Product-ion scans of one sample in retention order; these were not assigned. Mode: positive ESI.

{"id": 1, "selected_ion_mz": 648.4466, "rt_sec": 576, "mz": [105.0330, 157.1195, 167.0692, 209.0903, 213.0736, 213.1403, 214.0771, 235.0568, 236.0668, 238.0749, 239.1713, 255.1919, 255.2286, 272.6995, 288.9127, 307.2506, 309.1361, 311.2983, 326.1987, 330.7287, 333.2536, 337.1019, 338.1053, 345.2127, 346.2515, 350.2399, 356.2709, 363.2131, 372.3100, 377.2351, 387.2220, 456.3391, 631.5552, 645.4764, 646.4818, 648.4509], "intensity": [5, 6, 6, 5, 22, 6, 10, 5, 6, 5, 6, 5, 13, 6, 5, 6, 6, 9, 7, 6, 6, 85, 23, 6, 6, 6, 6, 6, 6, 10, 5, 17, 6, 14, 9, 100]}

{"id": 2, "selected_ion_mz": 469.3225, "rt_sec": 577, "mz": [117.0929, 165.9219, 175.0133, 176.0204, 193.0247, 216.1434, 273.0345, 285.2812, 315.1686, 329.1938, 333.8382, 337.0936, 451.3507, 467.2388, 467.4044, 467.7762, 469.3284], "intensity": [7, 5, 12, 6, 5, 6, 5, 9, 9, 5, 6, 6, 6, 5, 12, 5, 100]}

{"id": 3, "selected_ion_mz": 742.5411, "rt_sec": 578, "mz": [117.0855, 131.0870, 147.0799, 159.0780, 177.0907, 187.0736, 189.0869, 205.0853, 206.0916, 207.0993, 223.0920, 233.0794, 251.0904, 252.0915, 262.1323, 269.1018, 270.1028, 283.2605, 290.1341, 308.1458, 309.2745, 311.1105, 317.1747, 329.1172, 381.2273, 382.2346, 441.2435, 493.3497, 494.3638, 503.3173, 550.4045, 553.3696, 554.3759, 665.4990, 666.4977, 731.5699], "intensity": [9, 10, 11, 9, 19, 15, 15, 95, 12, 12, 17, 18, 57, 12, 8, 100, 21, 10, 10, 19, 20, 17, 10, 11, 87, 20, 9, 29, 12, 8, 11, 36, 18, 18, 9, 8]}

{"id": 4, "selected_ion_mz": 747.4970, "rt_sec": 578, "mz": [91.0550, 95.0845, 143.0834, 161.0971, 163.0788, 173.1553, 188.0739, 205.0839, 208.0997, 223.0951, 227.2074, 233.0792, 251.0896, 252.0930, 269.0988, 283.2615, 294.1096, 309.2803, 310.2794, 311.3065, 312.1274, 313.2353, 337.1011, 342.9078, 343.1840, 381.2239, 382.2287, 403.2073, 442.2463, 463.2281, 666.4802, 716.5953, 729.9786, 744.5396, 745.5298, 747.5016], "intensity": [5, 5, 5, 12, 5, 7, 4, 22, 7, 5, 4, 13, 10, 9, 9, 6, 8, 24, 9, 4, 4, 5, 4, 5, 4, 6, 5, 6, 5, 9, 5, 5, 4, 15, 10, 100]}

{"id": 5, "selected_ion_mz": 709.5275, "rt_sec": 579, "mz": [309.2768, 310.2804, 365.1345, 366.1380, 367.1404, 707.4825, 707.5685, 709.5310], "intensity": [10, 4, 100, 29, 3, 2, 4, 10]}

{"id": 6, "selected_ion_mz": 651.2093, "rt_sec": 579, "mz": [106.0338, 109.0978, 111.0858, 115.1114, 117.0865, 135.0795, 145.1001, 149.0566, 159.1346, 213.0772, 244.1814, 244.2187, 255.2323, 259.0878, 278.8404, 281.2403, 294.1335, 297.1383, 309.2758, 324.8973, 336.9586, 337.1021, 338.0324, 338.1053, 339.1022, 353.7835, 365.1291, 379.2373, 415.2379, 491.2139, 618.5325, 643.4774, 647.4417, 648.4548, 648.5672, 649.4606], "intensity": [5, 5, 5, 9, 5, 5, 6, 8, 5, 11, 5, 6, 20, 5, 5, 9, 8, 5, 7, 5, 5, 100, 6, 23, 5, 5, 11, 8, 5, 5, 5, 5, 14, 23, 7, 65]}

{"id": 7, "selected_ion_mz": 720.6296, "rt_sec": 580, "mz": [115.1140, 161.1246, 165.0856, 173.0968, 177.0875, 193.1076, 214.1545, 221.1469, 222.1325, 231.1935, 233.1707, 249.1995, 269.7216, 270.2274, 283.2632, 284.2636, 285.2693, 299.7486, 302.2425, 307.2626, 309.2796, 312.1314, 330.2336, 365.2697, 377.1896, 381.1118, 385.3190, 397.3458, 501.3719, 522.4000, 554.3441, 677.4473, 714.5531, 717.5439, 718.5189, 720.6303], "intensity": [7, 8, 8, 7, 15, 7, 7, 9, 7, 17, 7, 12, 9, 8, 100, 11, 12, 8, 8, 11, 13, 7, 13, 7, 14, 10, 8, 7, 10, 10, 7, 9, 7, 7, 10, 72]}

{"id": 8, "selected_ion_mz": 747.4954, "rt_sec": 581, "mz": [159.0802, 161.0937, 187.0724, 189.0903, 205.0845, 206.0864, 215.0664, 223.0979, 223.1292, 233.0795, 235.1543, 251.0895, 252.0984, 269.0997, 269.7167, 270.1046, 283.2599, 298.7340, 305.1667, 309.2756, 310.2804, 328.7611, 351.1073, 403.2150, 443.3694, 460.2575, 463.2225, 480.2029, 495.3616, 743.5319, 743.6915, 744.5386, 744.6244, 745.0713, 745.5394, 747.4980], "intensity": [10, 21, 21, 11, 28, 9, 10, 11, 10, 19, 14, 12, 17, 26, 8, 17, 8, 8, 9, 12, 12, 8, 10, 8, 10, 16, 7, 13, 11, 11, 8, 34, 8, 8, 37, 100]}

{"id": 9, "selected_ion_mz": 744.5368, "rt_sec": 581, "mz": [93.0655, 128.0653, 131.0858, 159.0779, 173.0583, 177.0871, 187.0730, 188.0799, 189.0915, 199.1297, 205.0850, 215.0688, 223.0948, 233.0780, 244.1270, 251.0901, 252.0894, 269.1013, 270.1020, 272.1254, 309.2774, 311.1097, 348.1367, 381.2259, 382.2313, 397.3813, 403.2100, 493.3526, 494.3503, 553.3710, 554.3823, 665.5023, 666.5111, 741.5952, 742.5251, 744.5358], "intensity": [6, 8, 10, 13, 8, 8, 19, 9, 6, 8, 32, 15, 10, 24, 6, 24, 7, 100, 11, 6, 27, 8, 8, 30, 24, 6, 8, 8, 6, 11, 6, 8, 8, 7, 23, 58]}

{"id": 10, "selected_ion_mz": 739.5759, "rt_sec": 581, "mz": [105.0718, 121.0630, 131.0847, 133.1006, 159.0797, 187.0750, 205.0852, 215.0724, 216.1364, 217.1412, 223.0934, 233.0803, 234.1457, 235.1455, 251.0900, 252.0932, 256.1360, 262.1388, 269.1015, 270.1021, 283.2587, 306.1297, 308.1479, 326.1586, 348.1405, 381.2254, 438.2809, 441.2463, 493.3507, 534.3278, 535.3677, 550.4032, 553.3663, 665.4935, 736.5915, 739.5864], "intensity": [9, 9, 8, 9, 13, 7, 24, 9, 10, 8, 12, 14, 10, 7, 26, 8, 7, 7, 100, 10, 8, 10, 36, 13, 9, 47, 19, 8, 15, 8, 8, 11, 30, 22, 9, 7]}

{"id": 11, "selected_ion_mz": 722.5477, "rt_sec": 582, "mz": [99.0805, 115.1126, 117.0901, 118.0933, 130.9932, 173.1503, 177.0888, 228.0863, 233.1700, 250.1390, 269.0980, 283.2613, 284.2657, 285.2644, 296.8710, 308.2666, 324.8184, 337.1045, 365.1321, 381.1097, 536.3949, 596.4138, 666.4902, 714.5310, 715.0352, 716.0471, 718.6091, 718.6489, 719.6083, 720.1707, 720.6323, 722.5522], "intensity": [8, 7, 10, 7, 6, 10, 6, 9, 11, 8, 8, 100, 17, 7, 6, 7, 7, 16, 9, 12, 8, 8, 10, 10, 11, 6, 9, 8, 17, 6, 59, 88]}

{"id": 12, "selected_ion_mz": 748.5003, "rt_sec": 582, "mz": [117.0693, 123.0420, 125.1349, 134.0693, 147.0849, 153.1304, 159.0777, 159.1195, 187.0755, 200.1438, 205.0846, 206.0898, 215.0715, 217.1178, 223.0930, 227.0755, 233.0794, 251.0912, 269.1015, 283.8591, 299.2359, 309.2783, 310.2817, 311.2872, 337.1083, 349.1468, 382.2241, 403.2074, 515.3346, 516.3374, 744.5406, 745.5396, 746.0518, 746.5439, 746.6522, 748.5024], "intensity": [10, 7, 9, 8, 8, 8, 19, 7, 18, 7, 30, 13, 16, 11, 7, 8, 17, 17, 28, 8, 9, 35, 14, 12, 12, 11, 9, 9, 9, 10, 23, 31, 8, 18, 56, 100]}

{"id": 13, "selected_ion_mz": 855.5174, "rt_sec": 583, "mz": [105.0325, 177.0890, 179.0935, 185.1300, 201.1168, 209.8127, 232.2004, 271.2144, 283.2616, 294.1848, 311.2925, 312.2950, 345.1324, 346.1407, 352.2335, 355.2773, 377.1989, 446.3218, 533.3737, 545.2358, 546.2340, 578.2895, 599.2717, 733.4852, 834.5385, 835.5354, 845.5445, 850.5919, 851.5753, 852.5834, 852.7018, 853.1581, 853.5817, 853.6523, 853.7060, 855.5214], "intensity": [4, 11, 4, 3, 2, 3, 2, 2, 3, 2, 9, 8, 4, 2, 2, 2, 4, 3, 3, 5, 4, 3, 2, 3, 3, 4, 2, 4, 11, 11, 3, 3, 7, 4, 3, 100]}

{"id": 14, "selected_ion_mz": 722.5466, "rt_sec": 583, "mz": [115.0731, 115.1120, 117.0896, 173.1535, 175.1309, 231.1970, 233.1747, 283.2618, 284.2655, 285.2695, 291.2178, 307.2578, 308.1459, 309.2726, 337.0993, 347.2994, 356.7779, 381.1092, 600.2816, 713.8945, 714.0335, 715.5390, 719.5413, 719.6083, 720.5023, 720.6345, 722.5519], "intensity": [4, 13, 13, 7, 6, 4, 9, 49, 21, 4, 7, 5, 4, 4, 9, 4, 4, 4, 4, 4, 5, 4, 7, 5, 5, 32, 100]}

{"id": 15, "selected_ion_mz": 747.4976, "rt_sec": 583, "mz": [109.1000, 115.0539, 117.0708, 143.0807, 149.1344, 160.0816, 161.0909, 165.0907, 174.1290, 188.1476, 205.0852, 209.1163, 215.0703, 220.1369, 227.1116, 233.0789, 251.0906, 257.1714, 265.1715, 269.1025, 270.0988, 308.1506, 309.2758, 310.2874, 311.2909, 343.1895, 347.2721, 403.2039, 471.3349, 584.0300, 655.5164, 687.4784, 744.5387, 744.6312, 745.5394, 747.4997], "intensity": [4, 5, 9, 4, 5, 5, 7, 5, 5, 6, 27, 4, 11, 4, 4, 20, 19, 5, 5, 12, 9, 5, 20, 9, 6, 5, 5, 9, 6, 5, 5, 6, 21, 5, 27, 100]}

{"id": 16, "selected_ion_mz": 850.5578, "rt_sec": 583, "mz": [105.0318, 109.0979, 124.0431, 170.1044, 177.0912, 222.1415, 247.1856, 283.2650, 286.1720, 301.2100, 303.6891, 311.2921, 312.2933, 313.2425, 342.2861, 345.1256, 366.7837, 376.9240, 377.1927, 378.2052, 481.2886, 499.0266, 510.3152, 512.3898, 573.4122, 577.2966, 577.3634, 595.3901, 598.3969, 599.3943, 723.4227, 727.5154, 834.5427, 848.3680, 848.6902, 850.5684], "intensity": [25, 9, 8, 9, 17, 10, 9, 7, 9, 8, 7, 50, 16, 8, 11, 13, 9, 9, 12, 10, 7, 10, 10, 7, 8, 14, 12, 7, 9, 8, 12, 8, 13, 8, 11, 100]}

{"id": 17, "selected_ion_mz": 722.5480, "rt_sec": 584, "mz": [115.0773, 115.1111, 117.0910, 173.1535, 174.1572, 231.1936, 233.1754, 269.7186, 283.2613, 284.2645, 363.2549, 365.1327, 366.1298, 381.1076, 714.0414, 714.5425, 716.5162, 717.0173, 718.0117, 719.6283, 720.5470, 720.6329, 722.5511], "intensity": [4, 4, 5, 8, 2, 5, 4, 3, 27, 5, 2, 4, 2, 3, 7, 4, 2, 3, 2, 2, 3, 25, 100]}

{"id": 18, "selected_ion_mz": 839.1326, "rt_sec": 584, "mz": [115.1097, 116.1140, 117.0891, 173.1522, 231.1919, 233.1743, 241.1988, 255.1584, 257.7934, 267.1565, 272.1614, 284.1810, 290.1747, 291.0769, 309.2736, 310.2796, 319.1640, 346.1702, 355.0787, 364.1666, 367.2635, 389.3023, 427.2941, 541.1150, 542.1183, 660.1106, 792.5778, 820.5887, 822.4279, 834.6113, 835.6988, 836.7075, 837.6268, 839.1386], "intensity": [22, 10, 30, 32, 19, 12, 10, 11, 8, 9, 9, 9, 9, 14, 30, 11, 12, 13, 9, 12, 11, 9, 16, 52, 14, 9, 9, 12, 13, 9, 17, 20, 22, 100]}

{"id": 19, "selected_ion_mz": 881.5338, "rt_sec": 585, "mz": [86.9198, 105.0323, 107.9669, 139.1042, 145.1168, 155.1049, 177.0886, 183.0985, 204.1492, 230.9658, 233.1748, 255.1601, 258.8222, 309.2762, 314.7113, 321.3271, 328.9341, 337.3071, 367.2443, 377.1930, 423.2052, 496.0329, 538.4138, 545.2333, 559.3998, 581.2941, 599.2791, 599.4279, 666.4954, 759.5084, 829.7375, 861.6479, 869.4883, 878.5978, 879.7190, 881.5389], "intensity": [4, 7, 4, 4, 4, 4, 10, 4, 4, 4, 6, 7, 4, 8, 4, 4, 4, 10, 4, 4, 4, 4, 6, 7, 6, 4, 8, 4, 4, 4, 4, 4, 5, 4, 7, 100]}

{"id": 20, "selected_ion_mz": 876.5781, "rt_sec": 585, "mz": [105.0322, 111.0448, 121.0995, 123.0433, 129.0504, 169.1204, 177.0894, 178.0946, 183.1015, 199.1325, 201.1089, 214.1487, 214.9320, 232.1396, 337.3089, 338.3133, 345.1259, 362.2096, 365.1385, 377.1950, 378.1982, 401.2230, 413.8979, 465.3501, 537.4139, 545.2379, 577.3002, 737.5272, 738.5124, 759.5253, 794.9636, 843.5967, 859.5618, 873.6526, 874.6369, 876.5789], "intensity": [18, 14, 14, 12, 9, 8, 89, 17, 12, 9, 15, 8, 8, 9, 100, 13, 10, 9, 10, 42, 17, 9, 10, 9, 13, 13, 21, 17, 12, 9, 9, 9, 14, 20, 15, 98]}

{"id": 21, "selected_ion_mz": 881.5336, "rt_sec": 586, "mz": [106.0379, 117.0897, 129.0490, 161.1347, 177.0884, 178.0899, 193.1242, 193.1906, 227.0846, 233.1951, 265.1261, 272.2040, 283.2701, 312.1139, 321.1063, 337.3087, 339.2984, 365.1351, 395.1296, 399.1747, 411.1280, 443.3445, 451.1946, 532.8463, 545.2310, 546.3407, 575.3561, 613.4206, 626.8973, 684.5449, 705.4599, 759.4974, 878.5963, 878.7200, 879.4784, 881.5408], "intensity": [5, 5, 6, 7, 8, 10, 7, 6, 6, 6, 5, 6, 6, 6, 6, 8, 6, 8, 6, 6, 6, 6, 6, 6, 9, 6, 6, 6, 7, 6, 13, 10, 8, 10, 7, 100]}

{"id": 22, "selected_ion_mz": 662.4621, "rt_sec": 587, "mz": [115.1114, 133.0849, 141.1069, 174.1526, 179.0690, 184.0872, 197.0842, 214.1546, 225.0750, 226.0800, 227.1991, 231.2016, 233.1718, 265.2071, 269.7169, 271.1554, 272.1985, 273.1923, 283.2606, 301.2180, 301.2479, 309.2299, 309.2741, 310.2773, 321.2809, 328.2567, 337.1083, 365.1364, 381.2866, 601.4418, 612.4608, 659.5004, 660.5082, 660.5582, 660.5944, 662.4688], "intensity": [7, 9, 8, 10, 18, 7, 13, 9, 16, 9, 8, 8, 13, 9, 10, 8, 11, 8, 15, 9, 9, 8, 9, 9, 8, 8, 8, 12, 9, 11, 8, 9, 11, 12, 8, 100]}

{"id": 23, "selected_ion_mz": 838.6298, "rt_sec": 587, "mz": [115.1112, 117.0891, 118.0955, 141.1137, 173.1522, 175.1312, 227.1977, 231.1945, 233.1404, 233.1727, 258.1510, 272.1648, 282.1461, 289.2323, 291.2119, 309.2791, 310.2773, 318.1699, 328.1531, 346.1627, 347.1681, 348.1706, 364.1745, 365.1438, 365.1754, 382.2733, 452.3820, 541.1136, 834.7031, 835.7023, 835.9230, 836.0335, 836.5548, 836.7200, 838.6326], "intensity": [8, 8, 8, 5, 13, 12, 7, 7, 5, 12, 5, 6, 8, 8, 6, 28, 11, 8, 6, 32, 12, 5, 22, 5, 10, 5, 5, 15, 10, 12, 7, 6, 8, 5, 100]}

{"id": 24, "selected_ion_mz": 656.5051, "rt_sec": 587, "mz": [105.0669, 121.0660, 133.0644, 151.0750, 173.1554, 179.0703, 185.1354, 189.0513, 192.1309, 197.0796, 198.0853, 207.0666, 225.0749, 226.0783, 227.0838, 243.0838, 245.1455, 255.2365, 264.1255, 282.1313, 283.2677, 309.2768, 337.1003, 337.1978, 339.1959, 355.2106, 356.2186, 394.2560, 467.3340, 468.3362, 469.3444, 470.3452, 579.4666, 639.4860, 640.4921, 654.4833], "intensity": [2, 5, 8, 21, 2, 12, 2, 4, 3, 9, 4, 9, 100, 14, 3, 5, 2, 3, 4, 8, 4, 6, 3, 14, 2, 9, 3, 4, 74, 19, 4, 3, 7, 4, 4, 2]}

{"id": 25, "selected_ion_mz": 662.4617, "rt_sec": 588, "mz": [115.0730, 133.0951, 137.0997, 141.1140, 143.1072, 151.0768, 162.0597, 173.1503, 175.0379, 175.1341, 180.0713, 197.0787, 207.0571, 214.1522, 226.0745, 233.1708, 247.1699, 265.1682, 273.1725, 283.2621, 294.9286, 298.7375, 303.8865, 309.2784, 311.2963, 327.7526, 330.7370, 337.1017, 365.1368, 377.1896, 427.3453, 469.3475, 542.4071, 659.5051, 660.6035, 662.4694], "intensity": [7, 6, 6, 7, 6, 11, 6, 10, 6, 6, 10, 9, 12, 6, 9, 13, 7, 6, 6, 20, 6, 6, 8, 14, 6, 6, 11, 6, 23, 6, 6, 8, 7, 8, 7, 100]}

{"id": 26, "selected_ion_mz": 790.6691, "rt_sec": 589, "mz": [90.9734, 92.0556, 109.0978, 116.0861, 123.1170, 153.1353, 175.1282, 227.8791, 251.1144, 269.7101, 277.9280, 279.0495, 284.2076, 298.7408, 309.2332, 309.2777, 310.2798, 311.2773, 326.9071, 337.1031, 353.2937, 366.2809, 367.0652, 376.3064, 390.2727, 397.3654, 420.7251, 464.3209, 477.3838, 532.3321, 599.4765, 658.5276, 663.4448, 677.4521, 788.4966, 790.6751], "intensity": [7, 8, 9, 9, 7, 10, 9, 7, 8, 11, 7, 7, 7, 8, 8, 100, 12, 9, 9, 15, 7, 8, 7, 7, 7, 8, 8, 10, 8, 8, 8, 8, 8, 10, 7, 92]}

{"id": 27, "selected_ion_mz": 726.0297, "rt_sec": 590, "mz": [115.1121, 117.0895, 133.0892, 173.1526, 231.1929, 233.1765, 241.2049, 284.2643, 289.2344, 337.1019, 365.1335, 369.2606, 381.1067, 619.4295, 714.0352, 714.5372, 715.0489, 717.0130, 718.5230, 722.3024, 722.5504, 722.9113, 722.9893, 723.0518, 723.5528, 724.0588, 726.0297], "intensity": [10, 13, 3, 11, 6, 4, 3, 6, 4, 7, 3, 3, 4, 3, 4, 3, 4, 7, 3, 3, 69, 3, 3, 100, 53, 12, 47]}

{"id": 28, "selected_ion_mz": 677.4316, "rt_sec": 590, "mz": [107.9720, 122.1021, 141.1136, 153.0910, 155.1024, 233.1737, 242.9371, 243.1851, 243.2316, 283.2616, 284.2657, 285.1737, 307.2614, 311.2082, 337.1043, 338.1108, 339.1062, 348.2706, 362.2966, 365.1358, 366.1382, 372.9086, 379.2637, 418.2737, 510.8921, 577.4465, 648.3430, 658.4103, 663.4603, 666.9882, 674.4680, 674.5067, 675.4714, 675.5266, 675.6113, 677.4366], "intensity": [5, 5, 4, 4, 4, 4, 4, 4, 4, 21, 6, 4, 6, 4, 59, 12, 7, 5, 4, 100, 14, 5, 5, 4, 4, 5, 5, 4, 5, 4, 7, 5, 6, 6, 4, 31]}

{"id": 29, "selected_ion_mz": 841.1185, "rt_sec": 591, "mz": [99.0805, 115.1078, 117.0896, 118.0950, 173.1524, 174.1536, 191.9434, 226.9511, 227.1364, 231.1957, 265.9651, 273.1658, 311.2117, 330.7394, 346.1684, 348.1704, 364.1728, 365.1790, 427.2991, 542.1337, 550.4048, 596.4769, 605.3860, 620.8485, 728.0458, 782.5441, 793.5929, 822.6056, 830.1212, 837.6300, 837.7014, 838.4133, 838.6318, 839.1391, 839.4233, 841.1182], "intensity": [8, 11, 14, 8, 26, 8, 9, 14, 9, 20, 7, 7, 10, 8, 12, 7, 12, 10, 10, 8, 7, 8, 8, 8, 8, 11, 11, 8, 8, 11, 10, 8, 100, 75, 12, 82]}

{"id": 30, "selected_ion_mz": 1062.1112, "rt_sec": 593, "mz": [112.0846, 141.1123, 142.1161, 143.1167, 158.9640, 220.9162, 276.7890, 313.8159, 329.2406, 365.1203, 420.8718, 445.1335, 464.8736, 786.8058, 843.6311, 963.7929, 991.9872, 1004.8340, 1059.7958], "intensity": [15, 100, 17, 9, 9, 10, 10, 8, 7, 7, 8, 8, 7, 9, 8, 8, 9, 8, 9]}

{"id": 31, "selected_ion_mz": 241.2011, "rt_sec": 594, "mz": [106.0296, 114.9514, 123.1182, 141.1163, 156.8878, 157.9554, 158.1554, 163.0751, 164.0754, 199.1409, 201.9703, 207.0598, 207.1367, 214.0031, 218.9834, 225.9055, 229.0901, 239.1449, 241.2036], "intensity": [4, 3, 7, 5, 4, 4, 4, 7, 4, 4, 5, 4, 3, 3, 2, 3, 3, 4, 100]}

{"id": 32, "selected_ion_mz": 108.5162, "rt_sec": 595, "mz": [90.0296, 92.0040, 93.0540, 98.0131, 98.9606, 100.0107, 101.0063], "intensity": [29, 22, 22, 100, 48, 38, 22]}

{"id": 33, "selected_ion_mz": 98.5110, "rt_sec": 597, "mz": [82.9494, 90.0031, 96.9526], "intensity": [64, 100, 67]}

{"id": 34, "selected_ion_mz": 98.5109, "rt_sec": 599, "mz": [90.0061], "intensity": [100]}

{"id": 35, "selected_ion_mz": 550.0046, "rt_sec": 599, "mz": [115.9586, 117.9593, 131.9779, 133.9662, 202.0947, 324.8826, 333.2532, 343.1468, 453.9519, 490.7903, 508.9803, 509.4726, 509.9977, 517.9915, 519.0018, 525.9785, 526.4898, 526.9902, 527.4894, 527.9963, 528.9808, 529.4902, 529.9944, 533.9939, 534.5004, 535.9893, 537.0021, 537.5018, 537.9934, 538.4984, 539.0012, 539.5010, 539.9999, 540.4959, 541.4927, 545.9622], "intensity": [26, 5, 5, 8, 5, 6, 5, 7, 6, 5, 25, 5, 6, 6, 8, 8, 8, 90, 22, 12, 6, 14, 17, 8, 8, 5, 8, 13, 5, 100, 37, 13, 8, 5, 6, 7]}

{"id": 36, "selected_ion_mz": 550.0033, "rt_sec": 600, "mz": [95.0049, 113.9629, 115.9588, 116.9638, 133.9666, 189.0128, 293.8843, 307.1458, 362.9229, 371.2669, 462.9819, 508.9693, 517.9890, 518.4822, 525.9866, 526.5056, 526.9924, 527.4932, 527.9887, 528.4943, 528.9987, 529.4955, 530.9980, 533.9978, 536.5372, 536.9835, 537.5099, 537.9869, 538.4977, 538.9992, 539.4971, 540.4971, 540.9951, 544.9978, 546.5212, 550.0021], "intensity": [8, 13, 20, 10, 15, 6, 5, 5, 7, 6, 7, 8, 9, 6, 11, 9, 100, 33, 8, 14, 6, 12, 6, 9, 6, 11, 14, 7, 89, 29, 21, 13, 6, 6, 8, 11]}

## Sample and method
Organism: Homo sapiens
Acquired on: maXis
Sample: material: skin swab
Study: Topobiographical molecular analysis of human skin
